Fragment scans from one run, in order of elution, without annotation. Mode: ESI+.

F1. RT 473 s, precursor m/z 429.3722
strong (>30%): 411.3616 429.3720
medium (5-30%): 107.0857 109.1014 111.1171 121.1011 123.1170 133.1010 135.1166 145.1012 147.1166 149.1325 157.1010 159.1167 173.1322 175.1115 201.1636 253.1945 271.2047 393.3510
weak (<5%): 105.0703 161.1323

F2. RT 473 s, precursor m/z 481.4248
strong (>30%): 107.0857 109.1014 111.1173 119.0856 123.1168 133.1011 147.1166 149.1325 161.1321 163.1479
medium (5-30%): 105.0700 121.1011 123.0803 135.1164 137.0959 137.1325 151.1111 165.1268 175.1471 179.1061 179.1424 245.2254

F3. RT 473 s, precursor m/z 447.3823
strong (>30%): 157.1009 159.1165 393.3514 411.3630
medium (5-30%): 105.0701 107.0860 109.1014 123.1172 131.0857 133.1008 135.1167 145.1011 147.1165 149.1324 161.1322 171.1165 173.1321 175.1115 177.1269 185.1326 239.1799 253.1956

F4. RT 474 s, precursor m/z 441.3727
strong (>30%): 107.0857 109.1014 121.1012 133.1013 189.1637 203.1791 205.1584 217.1950 221.1898 231.2104 245.2261 423.3623
medium (5-30%): 119.0854 123.1170 135.1167 147.1167 149.1323 161.1323 175.1478 191.1792 205.1948 441.3760

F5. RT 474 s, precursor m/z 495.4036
strong (>30%): 495.4027
medium (5-30%): 107.0859 109.1014 121.1011 123.0806 125.0960 139.1113 147.1168 149.0963 151.1117 157.1007 175.1111 177.1275 193.1226 358.4250 383.4222
weak (<5%): 123.1163

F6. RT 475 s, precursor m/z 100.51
strong (>30%): 100.0760
weak (<5%): 100.1126 100.9572

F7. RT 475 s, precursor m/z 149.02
strong (>30%): 105.0337 149.0232
medium (5-30%): 121.0284
weak (<5%): 107.0492 107.0857 111.0441 112.0180 121.0395 121.0642 131.0490

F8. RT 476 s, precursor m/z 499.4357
strong (>30%): 109.1014 111.1168 119.0856 121.1011 123.1169 133.1010 135.1166 137.0958 147.1167 149.1323 151.1112 155.1426 161.1324 175.1478 179.1064 189.1634 245.2258 263.2350
medium (5-30%): 105.0702 163.1479 165.1273 179.1428

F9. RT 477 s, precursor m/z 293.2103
strong (>30%): 149.0963 151.1115 163.1115 223.1331 275.1997 293.2105
medium (5-30%): 105.0701 107.0859 109.0649 109.1012 119.0856 121.1012 123.0807 125.0960 131.0847 133.1014 135.1168 145.1013 159.1168 165.1270 177.1270 205.1213

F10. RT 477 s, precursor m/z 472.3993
strong (>30%): 125.0598 143.0701
medium (5-30%): 109.1014 111.1170 115.0756 123.1169 137.1324
weak (<5%): 113.0599 125.1326 151.1478 295.2992 447.3464

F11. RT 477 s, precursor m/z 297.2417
strong (>30%): 183.1378
medium (5-30%): 107.0859 109.1012 121.1014 123.1167 135.1167 141.1276 149.1323 153.1274 169.1586 205.0000 251.2359 256.2641 279.2309
weak (<5%): 111.0809 133.1011 147.1163 149.0956 163.1114 233.2259 243.2098 261.2207

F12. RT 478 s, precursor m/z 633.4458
strong (>30%): 211.0938 633.4467
medium (5-30%): 445.3435
weak (<5%): 209.0785 349.1608

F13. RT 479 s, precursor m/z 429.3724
strong (>30%): 109.1014 157.1010 159.1168 175.1116 393.3512 411.3613 429.3720
medium (5-30%): 105.0702 107.0858 111.1170 121.1013 123.1169 133.1011 135.1166 145.1010 147.1166 171.1168 199.1480 213.1637 229.1586 253.1943 271.2059

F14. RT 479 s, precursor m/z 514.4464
strong (>30%): 183.1378 233.2256 279.2308
medium (5-30%): 101.0601 107.0857 109.1013 113.0600 121.1015 123.1169 125.0959 135.1168 137.1322 141.1263 149.1325 151.1118 153.1273 159.1168 169.1590 177.1281 243.2116 251.2364 261.2217

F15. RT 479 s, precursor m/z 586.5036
strong (>30%): 109.1014 173.1172 277.2161 295.2262
medium (5-30%): 105.0699 107.0860 119.0856 121.1011 123.1170 133.1013 135.1171 137.0957 139.1115 147.1167 149.1324 151.1119 155.1066 161.1321 181.1223 231.2103 249.2206 259.2061

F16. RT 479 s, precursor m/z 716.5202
strong (>30%): 109.1015 184.0730 306.2793 575.5023
medium (5-30%): 107.0859 119.0856 121.1010 123.1169 133.1015 135.1168 137.1323 141.9942 161.1316 183.1712 278.9208 282.2790

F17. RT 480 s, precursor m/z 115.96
strong (>30%): 115.9642 116.1072 116.1437
medium (5-30%): 116.0703

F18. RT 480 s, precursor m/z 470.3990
strong (>30%): 411.3616 429.3723
medium (5-30%): 109.1014 111.1170 121.1014 123.1169 145.1010 147.1169 159.1167 175.1116 189.1272 199.1477 203.1429 215.1430 217.1584 229.1583 253.1948 257.1895 271.2052 353.3199 357.3151 393.3513

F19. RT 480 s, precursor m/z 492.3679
strong (>30%): 149.0596 309.2783
medium (5-30%): 105.0338
weak (<5%): 363.1712 451.3540

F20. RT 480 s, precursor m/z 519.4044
strong (>30%): 235.1302 319.2239 519.4019

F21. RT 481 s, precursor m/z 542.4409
strong (>30%): 167.1065 191.1066 209.1169
medium (5-30%): 101.0601 107.0860 109.1015 129.0547 145.1007 149.0959 163.1113 181.1221 227.1274 507.4056
weak (<5%): 119.0856 121.0647 121.1019 123.1174 125.0598 135.1172 173.0953 179.1056 195.1021

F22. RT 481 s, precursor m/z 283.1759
strong (>30%): 231.8992 236.8784
medium (5-30%): 107.0859 113.9636 121.1018 208.8837 213.8889 218.8681 241.8841 259.8942
weak (<5%): 128.0597 204.8003 257.0939 268.8149

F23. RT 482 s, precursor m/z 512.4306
strong (>30%): 101.0601 113.0599 133.1012 175.1116 193.1221 211.1327
medium (5-30%): 105.0702 119.0857 125.0596 129.0547 147.1167 151.1116 157.1010 165.1272
weak (<5%): 107.0858 109.1015 111.0809 121.1015 137.0960 149.0961 215.1275 447.3453

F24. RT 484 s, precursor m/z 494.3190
strong (>30%): 253.0419 309.1044 365.1671
medium (5-30%): 421.2292

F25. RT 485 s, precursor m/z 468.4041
strong (>30%): 135.1167 149.1324 159.1167 177.1272 195.1378
medium (5-30%): 101.0601 107.0857 121.0648 121.1013 133.1011 139.0755
weak (<5%): 105.0701 119.0857 131.0855 135.0804 149.0958

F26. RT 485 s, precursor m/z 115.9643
strong (>30%): 115.9644 116.1071 116.1434
medium (5-30%): 116.0707

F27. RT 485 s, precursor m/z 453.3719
strong (>30%): 109.1014 123.1169 137.1323 203.1792 243.2102 393.3509
medium (5-30%): 107.0858 121.1012 135.1167 149.1324 173.1322 175.1479 179.1791 187.1479 189.1635 199.1479 201.1635 213.1634 215.1791 241.1946 255.2102 269.2258

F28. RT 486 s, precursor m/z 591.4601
strong (>30%): 307.1875
medium (5-30%): 167.0677 335.2178 411.3609
weak (<5%): 123.1168 195.0989 209.1140 293.2076 368.3389 395.3693

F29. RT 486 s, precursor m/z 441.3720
strong (>30%): 107.0858 109.1014 121.1012 123.1169 133.1011 135.1167 137.1323 149.1323 245.2260 257.2258 271.2416 441.3720
medium (5-30%): 119.0856 147.1167 161.1323 163.1479 175.1479 189.1636 203.1792 217.1948 231.2103 303.2314

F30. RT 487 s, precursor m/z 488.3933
strong (>30%): 127.1118 155.1429 271.1900 299.2211 327.2522 355.2836
medium (5-30%): 109.1014 137.1322 183.1741 383.3159
weak (<5%): 123.1166 447.3442

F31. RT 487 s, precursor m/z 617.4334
strong (>30%): 617.4363
medium (5-30%): 319.2234 333.1666
weak (<5%): 195.0990 211.0928 265.1030 307.1865 321.2385 333.2022 335.2191 337.2333

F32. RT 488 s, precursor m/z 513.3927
strong (>30%): 189.1636 191.1791 203.1792
medium (5-30%): 109.1013 119.0856 121.1014 133.1013 135.1168 147.1165 161.1322 163.1480 175.1477 177.1635 201.1633 217.1951 231.2114 263.2003 393.3518
weak (<5%): 107.0858 123.1169 453.3716 513.3873

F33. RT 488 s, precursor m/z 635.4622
strong (>30%): 211.0938 617.4530
medium (5-30%): 635.4623

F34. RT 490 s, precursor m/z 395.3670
strong (>30%): 109.1014 133.1011 145.1010 147.1165 159.1167 173.1324 395.3678
medium (5-30%): 105.0703 107.0858 111.1173 117.0700 119.0854 121.1013 123.1169 131.0854 135.1169 149.1324 157.1007 161.1324 199.1477 213.1638 255.2102

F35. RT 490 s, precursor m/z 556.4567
strong (>30%): 167.1065 191.1065 209.1170
medium (5-30%): 101.0601 109.1014 121.1014 129.0547 149.0960 163.1114 181.1221 227.1269
weak (<5%): 107.0858 119.0854 121.0650 125.0595 131.0855 139.0754 145.1015 173.0959 179.1065 197.1173 521.4196

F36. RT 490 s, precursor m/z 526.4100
strong (>30%): 109.1013 165.0912 179.1062 207.1014
medium (5-30%): 101.0602 105.0702 107.0855 119.0857 123.0444 123.0804 123.1168 125.0602 133.0857 133.1011 147.0806 161.0957 189.0909 195.1014 219.0638 225.1121 267.2681 485.3606

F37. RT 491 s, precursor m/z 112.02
strong (>30%): 100.9572 104.9519
medium (5-30%): 107.0124

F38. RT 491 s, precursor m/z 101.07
strong (>30%): 101.0713
medium (5-30%): 101.0793 101.1076
weak (<5%): 101.0346 101.1149

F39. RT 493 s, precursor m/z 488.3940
strong (>30%): 215.1275 383.3149
medium (5-30%): 109.1014 123.1168 239.2367
weak (<5%): 137.1325 243.1589 355.2835

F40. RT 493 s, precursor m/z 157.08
strong (>30%): 115.9643 157.0836
medium (5-30%): 133.9747

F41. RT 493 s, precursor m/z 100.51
strong (>30%): 100.0761
medium (5-30%): 100.1124
weak (<5%): 100.9571

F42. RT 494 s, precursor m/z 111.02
strong (>30%): 102.9564 106.0152

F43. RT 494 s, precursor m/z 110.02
strong (>30%): 110.0715
medium (5-30%): 110.0605
weak (<5%): 110.1045

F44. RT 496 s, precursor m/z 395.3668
strong (>30%): 133.1012 145.1011 147.1167 159.1167 173.1323 395.3682
medium (5-30%): 105.0703 107.0858 109.1014 111.1170 117.0700 119.0858 121.1014 123.1169 131.0856 135.1170 157.1011 161.1322 187.1481 199.1478 213.1640 255.2102

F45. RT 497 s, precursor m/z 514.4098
strong (>30%): 215.1276 409.3310
medium (5-30%): 109.1013 111.0805 121.1014 135.1168 153.0905 265.2520
weak (<5%): 107.0860 145.0857 149.1326 247.2410

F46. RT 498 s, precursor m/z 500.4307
strong (>30%): 125.0598 143.0701
medium (5-30%): 109.1014 111.1170 113.0598 115.0756 123.1170
weak (<5%): 125.1324 137.1319 323.3302 447.3463

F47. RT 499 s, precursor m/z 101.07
strong (>30%): 101.0714
medium (5-30%): 101.0349 101.0793 101.1077

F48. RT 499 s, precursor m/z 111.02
strong (>30%): 102.9568

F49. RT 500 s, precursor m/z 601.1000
strong (>30%): 317.1718 412.3650
medium (5-30%): 117.0912 389.2499 411.3621 413.3682 447.2939 505.3344 563.3747
weak (<5%): 115.0754 157.1224 175.1329 331.2099 448.2957 506.3376 564.3809

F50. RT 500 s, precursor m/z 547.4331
strong (>30%): 235.1297 319.2241 547.4354
medium (5-30%): 133.0862 263.1622
weak (<5%): 190.0735 219.2578 233.7572 245.8212 308.8336 545.7208

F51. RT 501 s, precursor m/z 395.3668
strong (>30%): 133.1012 145.1011 147.1168 159.1167 395.3677
medium (5-30%): 105.0701 107.0859 109.1014 111.1171 117.0699 119.0853 121.1012 123.1170 131.0856 135.1167 157.1010 161.1324 173.1322 199.1481 213.1632 241.1948 255.2101

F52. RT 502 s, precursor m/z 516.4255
strong (>30%): 109.1015 127.1118 155.1429 299.2213 327.2527 355.2838 383.3152
medium (5-30%): 137.1320 183.1743 271.1904
weak (<5%): 123.1171 447.3495

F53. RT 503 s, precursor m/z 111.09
strong (>30%): 111.0919
weak (<5%): 102.9567

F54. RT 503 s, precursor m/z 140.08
strong (>30%): 116.9721 140.0817
medium (5-30%): 122.0714
weak (<5%): 123.0916

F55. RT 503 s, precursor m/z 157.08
strong (>30%): 115.9642 157.0838
medium (5-30%): 133.9745
weak (<5%): 111.0804 139.1119

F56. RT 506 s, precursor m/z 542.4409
strong (>30%): 109.1013 121.1014 127.1118 135.1169 155.1428 243.1584 271.1902 299.2212 325.2372 353.2684 355.2852 381.2997 409.3307 437.3618
medium (5-30%): 107.0859 123.1169 137.1323 149.1323 153.1279 183.1743 209.1899 327.2517

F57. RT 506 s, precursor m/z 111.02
strong (>30%): 111.0919
weak (<5%): 110.0716 111.0442 111.0560 111.0673

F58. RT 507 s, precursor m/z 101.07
strong (>30%): 101.0350 101.0714
medium (5-30%): 101.0793 101.1078

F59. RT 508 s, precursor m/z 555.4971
strong (>30%): 107.0857 109.1015 111.1171 119.0854 121.1011 123.1167 133.1013 135.1170 141.1273 147.1165 149.1326 161.1325 163.1477 165.1270 175.1478 245.2259 263.2361
medium (5-30%): 125.1325 137.1324 179.1431 189.1635 253.2523

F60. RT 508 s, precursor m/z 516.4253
strong (>30%): 215.1275 243.1588 411.3462
medium (5-30%): 109.1013 123.1171 127.1118 137.1325 239.2367 267.2677 271.1894 355.2834 383.3152
weak (<5%): 111.1172 155.1433 299.2207 327.2510

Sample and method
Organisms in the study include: Homo sapiens, Felis catus
Acquired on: qExactive
Preparation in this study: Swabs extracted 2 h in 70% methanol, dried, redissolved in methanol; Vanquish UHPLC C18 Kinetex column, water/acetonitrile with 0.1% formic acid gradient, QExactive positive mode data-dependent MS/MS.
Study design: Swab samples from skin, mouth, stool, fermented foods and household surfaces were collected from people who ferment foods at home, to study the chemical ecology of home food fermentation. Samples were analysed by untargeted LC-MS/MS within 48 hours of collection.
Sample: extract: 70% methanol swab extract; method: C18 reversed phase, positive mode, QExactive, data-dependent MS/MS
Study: Fermentation Festival Samples GNPS
